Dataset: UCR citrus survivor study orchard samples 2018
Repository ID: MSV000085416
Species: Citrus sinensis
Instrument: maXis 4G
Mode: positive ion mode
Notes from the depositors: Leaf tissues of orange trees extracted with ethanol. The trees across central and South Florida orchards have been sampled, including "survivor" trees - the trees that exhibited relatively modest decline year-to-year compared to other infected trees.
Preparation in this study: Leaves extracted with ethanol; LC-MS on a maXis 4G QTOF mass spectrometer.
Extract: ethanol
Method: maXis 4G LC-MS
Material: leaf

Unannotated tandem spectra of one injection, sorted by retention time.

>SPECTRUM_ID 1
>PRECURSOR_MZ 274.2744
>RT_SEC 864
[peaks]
m=80.946 h=19
m=88.075 h=6
m=121.103 h=6
m=144.082 h=12
m=148.033 h=7
m=149.022 h=6
m=160.039 h=5
m=169.083 h=4
m=190.966 h=5
m=202.086 h=21
m=217.105 h=5
m=224.104 h=5
m=239.121 h=5
m=256.260 h=6
m=257.137 h=13
m=274.276 h=100

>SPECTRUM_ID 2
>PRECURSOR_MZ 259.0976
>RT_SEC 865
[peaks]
m=84.080 h=3
m=90.978 h=10
m=104.994 h=2
m=116.059 h=2
m=123.943 h=2
m=132.986 h=3
m=133.991 h=2
m=147.045 h=2
m=161.064 h=2
m=174.038 h=2
m=177.058 h=3
m=189.055 h=4
m=190.997 h=2
m=193.059 h=2
m=201.054 h=4
m=202.021 h=2
m=202.086 h=2
m=203.068 h=2
m=205.050 h=5
m=214.061 h=3
m=216.075 h=6
m=216.152 h=2
m=217.053 h=4
m=217.086 h=6
m=224.162 h=2
m=226.061 h=2
m=227.074 h=7
m=228.078 h=6
m=229.050 h=23
m=230.056 h=3
m=242.088 h=4
m=242.123 h=2
m=243.057 h=7
m=243.307 h=4
m=244.077 h=2
m=259.098 h=100

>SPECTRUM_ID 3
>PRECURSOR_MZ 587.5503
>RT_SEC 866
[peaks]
m=123.042 h=11
m=163.073 h=11
m=165.055 h=8
m=169.082 h=18
m=181.091 h=16
m=184.891 h=12
m=197.040 h=8
m=209.081 h=13
m=221.077 h=9
m=234.168 h=9
m=237.111 h=10
m=243.173 h=8
m=264.205 h=8
m=265.088 h=7
m=265.181 h=7
m=266.089 h=8
m=267.117 h=10
m=284.901 h=8
m=286.141 h=9
m=298.131 h=9
m=309.183 h=16
m=313.169 h=8
m=317.213 h=8
m=325.125 h=8
m=340.124 h=7
m=342.356 h=8
m=345.241 h=23
m=349.137 h=8
m=398.188 h=8
m=446.991 h=9
m=518.296 h=7
m=521.194 h=9
m=545.472 h=8
m=584.273 h=15
m=585.345 h=19
m=587.548 h=100

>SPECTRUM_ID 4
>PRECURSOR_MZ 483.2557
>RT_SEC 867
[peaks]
m=94.037 h=16
m=123.043 h=69
m=123.122 h=15
m=151.073 h=15
m=166.046 h=16
m=177.093 h=15
m=179.107 h=28
m=187.108 h=15
m=191.105 h=16
m=197.080 h=23
m=198.000 h=22
m=207.099 h=22
m=216.918 h=38
m=218.927 h=15
m=221.118 h=20
m=223.090 h=18
m=235.137 h=15
m=251.068 h=25
m=252.071 h=51
m=272.049 h=16
m=279.160 h=27
m=295.154 h=19
m=313.174 h=22
m=337.160 h=16
m=351.182 h=35
m=363.213 h=20
m=413.216 h=28
m=435.167 h=26
m=450.215 h=16
m=454.332 h=17
m=480.230 h=26
m=480.991 h=28
m=481.225 h=57
m=481.271 h=56
m=481.348 h=24
m=483.255 h=100

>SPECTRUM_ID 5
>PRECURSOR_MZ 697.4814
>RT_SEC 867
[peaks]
m=82.949 h=16
m=83.087 h=14
m=95.086 h=21
m=103.013 h=14
m=139.069 h=12
m=140.900 h=13
m=148.995 h=13
m=160.036 h=18
m=177.088 h=14
m=195.061 h=11
m=236.131 h=12
m=239.260 h=15
m=247.139 h=11
m=253.107 h=13
m=256.032 h=11
m=270.978 h=14
m=339.193 h=11
m=355.184 h=13
m=396.210 h=11
m=440.109 h=13
m=473.230 h=12
m=481.387 h=11
m=502.365 h=14
m=508.286 h=13
m=509.264 h=11
m=524.964 h=11
m=571.488 h=13
m=573.476 h=15
m=575.500 h=18
m=636.449 h=11
m=670.751 h=15
m=694.440 h=11
m=695.188 h=12
m=695.354 h=19
m=695.466 h=16
m=697.481 h=100

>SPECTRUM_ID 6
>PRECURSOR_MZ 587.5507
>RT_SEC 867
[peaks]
m=86.094 h=7
m=90.978 h=11
m=121.063 h=9
m=123.044 h=18
m=123.118 h=8
m=160.033 h=10
m=163.149 h=9
m=166.083 h=7
m=170.063 h=7
m=173.881 h=8
m=195.103 h=8
m=208.875 h=8
m=216.922 h=16
m=223.954 h=7
m=251.089 h=10
m=253.142 h=10
m=262.143 h=8
m=265.082 h=18
m=267.116 h=7
m=297.094 h=8
m=327.140 h=12
m=327.983 h=7
m=345.242 h=22
m=346.255 h=8
m=355.104 h=7
m=357.898 h=7
m=359.107 h=9
m=390.263 h=7
m=401.182 h=8
m=421.235 h=7
m=430.992 h=8
m=484.308 h=8
m=528.447 h=8
m=585.289 h=25
m=585.341 h=7
m=587.552 h=100

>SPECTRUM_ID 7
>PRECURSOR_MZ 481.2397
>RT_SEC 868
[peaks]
m=136.119 h=6
m=151.071 h=5
m=171.028 h=5
m=179.104 h=6
m=181.082 h=12
m=184.892 h=5
m=193.082 h=6
m=200.803 h=7
m=200.955 h=5
m=206.084 h=5
m=207.106 h=7
m=219.137 h=7
m=223.129 h=5
m=226.959 h=7
m=237.112 h=7
m=237.132 h=5
m=237.153 h=5
m=239.123 h=5
m=243.104 h=7
m=251.069 h=100
m=252.071 h=9
m=253.064 h=11
m=255.135 h=5
m=263.165 h=5
m=267.117 h=5
m=269.085 h=15
m=276.967 h=5
m=281.143 h=6
m=293.142 h=7
m=296.156 h=5
m=339.182 h=7
m=345.255 h=5
m=411.224 h=5
m=479.218 h=17
m=479.266 h=24
m=479.298 h=11

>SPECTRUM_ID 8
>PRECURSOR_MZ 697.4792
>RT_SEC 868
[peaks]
m=98.105 h=12
m=109.103 h=11
m=121.060 h=18
m=125.132 h=11
m=131.921 h=11
m=148.999 h=70
m=165.946 h=11
m=174.006 h=11
m=181.078 h=15
m=183.045 h=11
m=221.113 h=11
m=226.951 h=17
m=260.025 h=12
m=298.868 h=10
m=305.093 h=10
m=310.133 h=12
m=325.160 h=12
m=329.164 h=17
m=341.167 h=14
m=341.223 h=14
m=348.185 h=11
m=351.127 h=12
m=353.160 h=11
m=357.094 h=15
m=369.183 h=11
m=383.170 h=14
m=395.018 h=11
m=443.257 h=16
m=550.494 h=20
m=571.471 h=17
m=573.498 h=15
m=575.510 h=22
m=599.553 h=12
m=695.367 h=22
m=695.456 h=25
m=697.480 h=100

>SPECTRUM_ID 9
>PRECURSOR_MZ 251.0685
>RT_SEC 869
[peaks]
m=107.968 h=11
m=115.962 h=8
m=151.038 h=12
m=163.111 h=11
m=164.152 h=13
m=175.095 h=8
m=184.974 h=12
m=191.108 h=15
m=251.072 h=100

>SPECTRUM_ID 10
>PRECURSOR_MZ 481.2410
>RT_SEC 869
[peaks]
m=121.061 h=6
m=123.042 h=8
m=123.079 h=10
m=137.056 h=12
m=141.102 h=5
m=147.001 h=9
m=149.020 h=8
m=156.986 h=7
m=158.968 h=8
m=167.069 h=9
m=181.078 h=6
m=189.130 h=6
m=221.115 h=6
m=226.953 h=7
m=233.111 h=5
m=243.059 h=7
m=249.178 h=6
m=251.069 h=100
m=251.122 h=7
m=252.075 h=6
m=255.135 h=6
m=269.080 h=20
m=271.168 h=6
m=282.099 h=6
m=290.852 h=6
m=294.133 h=8
m=311.162 h=6
m=337.194 h=6
m=343.933 h=7
m=345.244 h=8
m=366.165 h=6
m=407.203 h=6
m=425.225 h=5
m=440.298 h=5
m=479.226 h=14
m=481.244 h=19

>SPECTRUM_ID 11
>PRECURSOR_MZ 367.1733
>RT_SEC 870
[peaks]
m=80.942 h=13
m=90.976 h=10
m=101.060 h=11
m=123.045 h=15
m=124.044 h=11
m=137.017 h=12
m=137.059 h=35
m=139.035 h=16
m=179.061 h=11
m=180.908 h=10
m=181.051 h=10
m=181.083 h=20
m=183.066 h=10
m=184.886 h=10
m=203.051 h=16
m=209.076 h=17
m=223.096 h=14
m=230.245 h=11
m=231.063 h=11
m=232.897 h=10
m=233.043 h=12
m=233.078 h=14
m=237.108 h=15
m=251.137 h=13
m=254.108 h=16
m=273.061 h=12
m=281.132 h=10
m=282.281 h=12
m=298.102 h=12
m=309.133 h=12
m=316.051 h=13
m=348.182 h=10
m=365.101 h=18
m=365.164 h=59
m=365.192 h=45
m=367.178 h=100

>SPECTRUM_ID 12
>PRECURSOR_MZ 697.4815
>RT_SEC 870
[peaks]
m=79.053 h=13
m=83.088 h=12
m=95.087 h=13
m=110.104 h=19
m=121.104 h=12
m=123.037 h=12
m=128.123 h=11
m=148.993 h=19
m=158.958 h=15
m=183.041 h=12
m=197.078 h=18
m=226.951 h=26
m=247.169 h=14
m=277.126 h=16
m=277.149 h=11
m=291.118 h=14
m=302.212 h=12
m=333.169 h=26
m=362.928 h=19
m=382.187 h=11
m=441.988 h=13
m=451.335 h=12
m=479.264 h=12
m=551.498 h=11
m=562.992 h=13
m=571.462 h=21
m=573.493 h=34
m=574.533 h=14
m=575.503 h=66
m=576.495 h=22
m=584.497 h=15
m=627.585 h=12
m=659.858 h=11
m=693.559 h=11
m=695.399 h=16
m=697.478 h=100

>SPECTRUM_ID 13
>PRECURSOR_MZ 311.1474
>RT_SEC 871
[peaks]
m=81.035 h=9
m=90.979 h=14
m=95.040 h=8
m=100.076 h=6
m=106.955 h=9
m=107.966 h=12
m=121.062 h=9
m=123.043 h=10
m=126.124 h=11
m=139.038 h=6
m=156.106 h=7
m=163.078 h=11
m=174.011 h=7
m=177.065 h=7
m=180.073 h=12
m=185.883 h=7
m=185.946 h=6
m=188.149 h=6
m=193.086 h=7
m=221.124 h=10
m=222.123 h=9
m=225.073 h=7
m=226.067 h=9
m=237.109 h=33
m=238.118 h=17
m=243.070 h=11
m=243.940 h=8
m=247.168 h=7
m=251.128 h=8
m=253.151 h=13
m=258.081 h=11
m=271.094 h=8
m=272.971 h=7
m=291.165 h=9
m=309.127 h=37
m=311.144 h=100

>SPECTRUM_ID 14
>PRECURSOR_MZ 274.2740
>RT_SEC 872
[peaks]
m=112.069 h=4
m=120.948 h=3
m=139.074 h=3
m=144.086 h=10
m=148.116 h=4
m=161.058 h=3
m=172.073 h=8
m=202.088 h=11
m=205.042 h=4
m=226.085 h=3
m=227.092 h=4
m=230.143 h=2
m=240.101 h=3
m=256.131 h=3
m=257.128 h=3
m=271.214 h=3
m=272.136 h=3
m=274.275 h=100

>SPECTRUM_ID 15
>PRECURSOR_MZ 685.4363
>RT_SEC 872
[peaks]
m=137.054 h=6
m=159.036 h=6
m=162.975 h=6
m=165.048 h=6
m=167.033 h=8
m=187.013 h=6
m=216.920 h=7
m=224.188 h=7
m=226.958 h=32
m=239.120 h=7
m=252.874 h=6
m=265.108 h=7
m=270.982 h=9
m=274.973 h=6
m=321.242 h=6
m=336.930 h=6
m=341.164 h=6
m=362.923 h=7
m=380.205 h=6
m=395.199 h=6
m=401.211 h=7
m=425.209 h=6
m=427.882 h=6
m=430.914 h=6
m=451.222 h=6
m=457.037 h=8
m=459.435 h=6
m=558.468 h=6
m=620.447 h=18
m=627.463 h=6
m=645.258 h=9
m=683.250 h=7
m=683.321 h=15
m=683.372 h=7
m=683.637 h=13
m=685.437 h=100

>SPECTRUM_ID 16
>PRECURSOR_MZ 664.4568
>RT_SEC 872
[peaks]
m=110.970 h=4
m=123.081 h=5
m=125.058 h=9
m=172.956 h=5
m=191.033 h=5
m=195.061 h=5
m=226.949 h=7
m=237.116 h=4
m=238.905 h=6
m=243.171 h=11
m=254.839 h=4
m=261.067 h=5
m=265.047 h=5
m=280.129 h=5
m=284.860 h=5
m=297.012 h=5
m=309.143 h=5
m=322.170 h=5
m=326.135 h=4
m=328.725 h=5
m=333.171 h=5
m=334.122 h=5
m=345.240 h=27
m=346.237 h=9
m=351.181 h=5
m=365.958 h=4
m=381.180 h=4
m=396.214 h=29
m=417.230 h=7
m=422.233 h=6
m=438.214 h=6
m=592.999 h=5
m=646.438 h=4
m=662.346 h=6
m=662.437 h=15
m=664.454 h=100

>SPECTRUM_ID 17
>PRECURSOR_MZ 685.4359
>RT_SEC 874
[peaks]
m=83.084 h=14
m=90.974 h=26
m=153.053 h=14
m=203.101 h=15
m=216.926 h=27
m=219.058 h=15
m=223.089 h=13
m=239.116 h=15
m=249.030 h=12
m=253.102 h=17
m=295.156 h=17
m=329.248 h=13
m=343.022 h=19
m=344.987 h=13
m=345.236 h=14
m=351.125 h=13
m=353.014 h=15
m=353.897 h=14
m=368.859 h=11
m=380.196 h=18
m=400.820 h=11
m=403.288 h=19
m=404.256 h=13
m=420.898 h=15
m=449.257 h=19
m=479.891 h=16
m=489.788 h=12
m=503.329 h=13
m=604.488 h=12
m=617.856 h=12
m=620.419 h=16
m=622.366 h=18
m=644.413 h=15
m=664.380 h=16
m=683.514 h=13
m=685.438 h=100

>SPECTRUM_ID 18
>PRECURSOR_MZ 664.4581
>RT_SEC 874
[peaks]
m=101.073 h=6
m=120.986 h=4
m=137.060 h=4
m=158.962 h=4
m=162.998 h=3
m=163.150 h=3
m=177.091 h=3
m=200.957 h=4
m=203.192 h=3
m=226.949 h=12
m=230.004 h=3
m=243.180 h=5
m=252.872 h=3
m=257.261 h=3
m=263.098 h=3
m=267.127 h=3
m=320.875 h=4
m=327.824 h=4
m=343.191 h=3
m=345.241 h=6
m=346.239 h=3
m=360.835 h=3
m=375.243 h=4
m=394.204 h=3
m=396.212 h=9
m=397.216 h=4
m=409.222 h=3
m=438.228 h=4
m=438.675 h=3
m=447.915 h=4
m=485.043 h=4
m=488.878 h=3
m=620.439 h=4
m=620.967 h=5
m=662.450 h=7
m=664.458 h=100

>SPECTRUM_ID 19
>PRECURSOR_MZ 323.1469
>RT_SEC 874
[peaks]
m=90.976 h=5
m=121.108 h=8
m=122.089 h=9
m=123.045 h=8
m=128.067 h=5
m=133.102 h=12
m=140.067 h=8
m=146.061 h=5
m=149.131 h=5
m=150.961 h=7
m=168.055 h=6
m=168.104 h=6
m=186.880 h=4
m=193.044 h=6
m=211.073 h=4
m=227.069 h=7
m=229.054 h=5
m=239.072 h=4
m=241.047 h=3
m=265.105 h=10
m=268.057 h=5
m=269.076 h=5
m=281.080 h=27
m=282.083 h=15
m=299.094 h=4
m=307.252 h=3
m=321.164 h=6
m=323.150 h=100

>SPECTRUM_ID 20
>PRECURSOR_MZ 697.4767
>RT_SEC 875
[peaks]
m=81.071 h=25
m=82.945 h=19
m=90.974 h=15
m=100.086 h=11
m=148.997 h=66
m=158.964 h=58
m=167.012 h=25
m=200.952 h=14
m=218.885 h=15
m=218.926 h=10
m=226.951 h=94
m=239.234 h=10
m=298.864 h=10
m=354.894 h=15
m=381.057 h=9
m=422.915 h=11
m=424.817 h=10
m=425.214 h=10
m=430.924 h=19
m=432.927 h=9
m=444.890 h=12
m=479.361 h=12
m=488.866 h=13
m=492.128 h=10
m=498.896 h=18
m=516.870 h=10
m=571.461 h=16
m=572.462 h=13
m=573.490 h=16
m=575.494 h=30
m=627.355 h=16
m=632.413 h=15
m=636.436 h=14
m=653.227 h=10
m=695.282 h=10
m=697.474 h=100

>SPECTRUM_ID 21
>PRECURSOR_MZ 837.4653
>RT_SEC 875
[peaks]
m=90.975 h=9
m=142.948 h=7
m=158.889 h=7
m=158.963 h=28
m=170.979 h=13
m=195.138 h=7
m=200.958 h=10
m=225.086 h=7
m=226.952 h=100
m=241.100 h=9
m=290.862 h=7
m=325.206 h=13
m=327.146 h=7
m=361.894 h=7
m=362.923 h=10
m=430.911 h=53
m=450.187 h=7
m=468.266 h=12
m=498.919 h=7
m=566.896 h=28
m=567.895 h=10
m=581.229 h=8
m=608.070 h=7
m=615.484 h=7
m=616.507 h=6
m=632.428 h=17
m=634.871 h=11
m=702.858 h=13
m=765.452 h=6
m=767.474 h=7
m=769.420 h=13
m=769.478 h=70
m=770.484 h=37
m=771.489 h=17
m=773.491 h=16
m=837.468 h=10

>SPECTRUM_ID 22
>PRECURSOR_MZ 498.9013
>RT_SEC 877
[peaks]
m=90.978 h=45
m=102.936 h=9
m=115.071 h=13
m=135.080 h=10
m=149.998 h=12
m=158.963 h=34
m=159.966 h=14
m=170.911 h=15
m=178.100 h=10
m=193.994 h=8
m=199.186 h=8
m=200.031 h=8
m=226.178 h=11
m=226.949 h=100
m=227.963 h=8
m=246.048 h=20
m=253.151 h=21
m=259.093 h=12
m=260.102 h=9
m=268.106 h=13
m=269.123 h=10
m=291.120 h=13
m=291.913 h=18
m=310.168 h=7
m=333.120 h=6
m=362.939 h=7
m=367.176 h=12
m=371.158 h=10
m=429.265 h=10
m=445.694 h=10
m=495.842 h=10
m=496.315 h=10
m=497.307 h=7

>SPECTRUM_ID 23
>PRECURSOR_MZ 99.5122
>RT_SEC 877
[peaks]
m=78.998 h=15
m=79.996 h=5
m=84.006 h=4
m=88.003 h=26
m=89.005 h=3
m=97.010 h=100
m=98.007 h=23

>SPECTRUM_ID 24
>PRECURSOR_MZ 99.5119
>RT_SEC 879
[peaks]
m=78.998 h=11
m=79.997 h=13
m=83.996 h=8
m=84.947 h=3
m=87.002 h=2
m=88.004 h=77
m=88.098 h=3
m=89.001 h=14
m=96.006 h=3
m=96.928 h=6
m=96.983 h=3
m=97.010 h=100
m=98.007 h=68

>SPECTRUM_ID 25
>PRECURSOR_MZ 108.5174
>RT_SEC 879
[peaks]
m=77.000 h=7
m=77.998 h=7
m=78.998 h=9
m=82.998 h=7
m=83.995 h=7
m=86.009 h=6
m=87.004 h=100
m=88.004 h=27
m=89.007 h=8
m=90.902 h=6
m=94.015 h=8
m=96.010 h=72
m=97.007 h=9
m=98.012 h=49
m=102.954 h=7
m=106.015 h=19

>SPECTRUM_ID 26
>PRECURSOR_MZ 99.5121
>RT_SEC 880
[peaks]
m=76.960 h=3
m=78.998 h=17
m=79.996 h=6
m=81.937 h=3
m=83.993 h=4
m=84.994 h=3
m=87.003 h=13
m=88.003 h=83
m=89.002 h=27
m=89.997 h=3
m=93.002 h=3
m=96.010 h=12
m=97.009 h=100
m=98.007 h=42

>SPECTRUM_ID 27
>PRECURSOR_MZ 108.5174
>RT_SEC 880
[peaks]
m=77.998 h=31
m=78.026 h=3
m=78.999 h=1
m=81.936 h=3
m=82.996 h=7
m=85.008 h=3
m=86.007 h=11
m=86.980 h=1
m=87.004 h=100
m=88.003 h=10
m=89.008 h=2
m=90.947 h=5
m=91.945 h=2
m=95.012 h=4
m=96.009 h=42
m=97.009 h=6
m=97.934 h=1
m=98.013 h=7
m=98.946 h=2
m=99.013 h=4
m=99.946 h=3
m=100.011 h=2
m=104.014 h=2
m=105.014 h=9
m=106.013 h=2

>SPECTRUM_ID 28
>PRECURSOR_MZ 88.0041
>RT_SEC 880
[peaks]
m=77.002 h=15
m=77.996 h=70
m=82.997 h=75
m=85.006 h=10
m=86.007 h=100
m=88.006 h=39

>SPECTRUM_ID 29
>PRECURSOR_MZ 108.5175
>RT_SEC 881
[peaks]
m=77.019 h=1
m=77.999 h=16
m=82.996 h=5
m=85.005 h=1
m=86.007 h=7
m=87.004 h=100
m=88.007 h=2
m=90.949 h=3
m=95.009 h=1
m=96.009 h=35
m=98.020 h=1
m=99.014 h=3
m=99.946 h=2
m=100.941 h=1
m=104.016 h=2
m=105.015 h=7
m=106.017 h=2

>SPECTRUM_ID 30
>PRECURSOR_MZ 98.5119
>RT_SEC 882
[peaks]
m=77.016 h=2
m=77.978 h=1
m=77.999 h=13
m=79.998 h=2
m=81.938 h=2
m=82.997 h=4
m=86.008 h=2
m=87.004 h=100
m=88.004 h=6
m=88.025 h=2
m=89.020 h=1
m=89.961 h=2
m=90.947 h=2
m=94.011 h=2
m=96.009 h=79
m=97.009 h=10

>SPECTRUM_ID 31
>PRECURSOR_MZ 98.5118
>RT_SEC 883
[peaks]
m=76.998 h=2
m=77.998 h=24
m=78.999 h=3
m=82.999 h=1
m=86.010 h=2
m=86.982 h=1
m=87.004 h=100
m=88.003 h=6
m=89.006 h=2
m=90.001 h=2
m=90.949 h=2
m=95.011 h=2
m=96.009 h=55
m=97.007 h=5

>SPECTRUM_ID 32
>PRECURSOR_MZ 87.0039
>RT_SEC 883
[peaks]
m=77.997 h=31
m=85.009 h=29
m=87.004 h=100

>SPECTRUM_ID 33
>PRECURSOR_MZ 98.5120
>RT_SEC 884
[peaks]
m=77.999 h=14
m=78.998 h=2
m=79.018 h=1
m=82.996 h=11
m=86.006 h=12
m=87.004 h=100
m=87.058 h=2
m=88.004 h=7
m=88.023 h=10
m=88.971 h=2
m=89.000 h=2
m=90.010 h=1
m=90.948 h=2
m=93.002 h=1
m=95.888 h=2
m=95.939 h=1
m=96.009 h=61
m=97.010 h=8

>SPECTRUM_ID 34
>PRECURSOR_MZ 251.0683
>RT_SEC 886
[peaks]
m=84.958 h=3
m=129.066 h=3
m=136.061 h=4
m=143.927 h=5
m=147.875 h=3
m=157.101 h=2
m=165.968 h=7
m=170.992 h=3
m=172.991 h=4
m=173.053 h=10
m=176.052 h=4
m=177.049 h=7
m=186.080 h=3
m=189.050 h=5
m=190.918 h=3
m=195.066 h=3
m=206.042 h=4
m=211.071 h=7
m=211.999 h=2
m=215.059 h=4
m=218.862 h=3
m=219.180 h=4
m=220.750 h=4
m=226.925 h=6
m=227.949 h=3
m=228.087 h=3
m=228.938 h=3
m=230.898 h=3
m=230.956 h=3
m=232.068 h=6
m=232.160 h=6
m=235.871 h=3
m=240.939 h=5
m=248.890 h=3
m=249.041 h=3
m=251.071 h=100

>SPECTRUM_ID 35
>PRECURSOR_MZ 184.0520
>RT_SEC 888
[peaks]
m=84.960 h=5
m=89.940 h=6
m=97.968 h=68
m=102.947 h=5
m=106.944 h=10
m=113.963 h=45
m=115.976 h=6
m=127.054 h=5
m=128.062 h=5
m=128.949 h=8
m=131.975 h=23
m=134.019 h=8
m=141.958 h=100
m=142.047 h=4
m=142.965 h=7
m=143.026 h=17
m=143.088 h=4
m=143.962 h=9
m=143.996 h=6
m=146.962 h=5
m=152.031 h=17
m=159.970 h=86
m=160.021 h=21
m=160.972 h=4
m=161.035 h=47
m=161.971 h=6
m=170.039 h=45
m=172.026 h=12
m=173.045 h=8
m=175.036 h=6
m=177.981 h=14
m=178.057 h=7
m=179.048 h=16
m=179.980 h=5
m=181.031 h=4
m=182.052 h=11

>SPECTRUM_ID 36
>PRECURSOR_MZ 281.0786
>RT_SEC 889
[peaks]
m=84.959 h=10
m=154.021 h=13
m=157.048 h=10
m=157.071 h=13
m=172.873 h=11
m=174.988 h=13
m=177.042 h=11
m=182.159 h=10
m=184.911 h=16
m=188.924 h=12
m=189.057 h=11
m=190.872 h=11
m=197.018 h=14
m=201.893 h=14
m=206.976 h=17
m=213.046 h=11
m=215.923 h=11
m=216.025 h=21
m=216.859 h=12
m=216.999 h=12
m=218.035 h=11
m=218.867 h=11
m=224.926 h=11
m=225.881 h=13
m=234.975 h=11
m=240.074 h=15
m=242.894 h=13
m=243.073 h=14
m=256.961 h=11
m=258.082 h=37
m=259.896 h=32
m=260.891 h=11
m=271.922 h=14
m=272.076 h=17
m=279.125 h=11
m=281.082 h=100

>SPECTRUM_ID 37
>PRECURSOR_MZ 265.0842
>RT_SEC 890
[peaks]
m=88.020 h=10
m=102.938 h=10
m=127.885 h=10
m=129.008 h=14
m=131.048 h=18
m=134.061 h=11
m=137.904 h=10
m=159.029 h=10
m=159.967 h=12
m=174.006 h=12
m=177.044 h=33
m=178.046 h=10
m=178.889 h=9
m=178.922 h=12
m=179.882 h=12
m=182.057 h=17
m=189.053 h=12
m=191.919 h=10
m=195.061 h=14
m=196.055 h=10
m=199.048 h=12
m=200.059 h=34
m=213.061 h=28
m=214.059 h=9
m=217.879 h=12
m=218.071 h=19
m=228.091 h=9
m=236.076 h=17
m=240.957 h=10
m=241.969 h=14
m=243.102 h=18
m=249.114 h=11
m=253.886 h=19
m=257.065 h=12
m=258.061 h=11
m=265.087 h=100

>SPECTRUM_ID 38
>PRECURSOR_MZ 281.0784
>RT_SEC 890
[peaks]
m=84.044 h=4
m=85.065 h=7
m=113.962 h=5
m=152.081 h=4
m=163.074 h=5
m=170.972 h=6
m=178.892 h=5
m=188.856 h=9
m=190.868 h=6
m=193.017 h=6
m=198.871 h=4
m=202.060 h=5
m=206.864 h=6
m=214.060 h=7
m=216.029 h=8
m=231.893 h=8
m=233.909 h=7
m=236.880 h=4
m=241.884 h=6
m=244.111 h=7
m=247.043 h=5
m=248.923 h=5
m=250.081 h=5
m=257.910 h=5
m=258.084 h=5
m=259.062 h=8
m=259.085 h=11
m=259.894 h=10
m=269.058 h=5
m=269.999 h=5
m=270.091 h=6
m=274.896 h=6
m=279.075 h=4
m=281.080 h=100

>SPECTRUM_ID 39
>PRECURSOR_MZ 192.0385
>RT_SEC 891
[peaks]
m=102.950 h=27
m=105.964 h=56
m=108.961 h=42
m=123.967 h=44
m=128.949 h=85
m=129.070 h=24
m=131.970 h=26
m=133.040 h=30
m=135.043 h=38
m=137.086 h=32
m=140.951 h=79
m=141.042 h=28
m=141.069 h=34
m=142.009 h=24
m=146.965 h=73
m=147.118 h=26
m=158.016 h=24
m=159.024 h=28
m=160.019 h=28
m=161.034 h=26
m=164.982 h=28
m=169.023 h=85
m=172.024 h=100
m=175.034 h=43
m=177.039 h=48
m=178.058 h=31
m=179.048 h=27
m=181.009 h=26
m=181.030 h=33
m=185.066 h=61
m=187.067 h=23
m=189.056 h=42
m=190.037 h=29
m=190.058 h=46

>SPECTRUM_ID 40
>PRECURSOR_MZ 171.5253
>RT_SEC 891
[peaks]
m=84.958 h=37
m=88.012 h=14
m=89.017 h=15
m=97.006 h=14
m=97.114 h=14
m=115.959 h=18
m=116.963 h=16
m=124.037 h=20
m=129.981 h=14
m=130.004 h=16
m=130.965 h=36
m=131.937 h=22
m=132.004 h=75
m=133.038 h=21
m=134.018 h=18
m=134.041 h=18
m=139.986 h=20
m=141.978 h=19
m=146.001 h=16
m=148.018 h=100
m=148.976 h=36
m=149.020 h=24
m=149.934 h=25
m=150.018 h=77
m=150.973 h=27
m=151.006 h=22
m=152.034 h=17
m=156.977 h=14
m=158.977 h=15
m=159.978 h=19
m=160.013 h=57
m=161.133 h=13
m=163.022 h=19
m=168.040 h=17
m=169.019 h=21
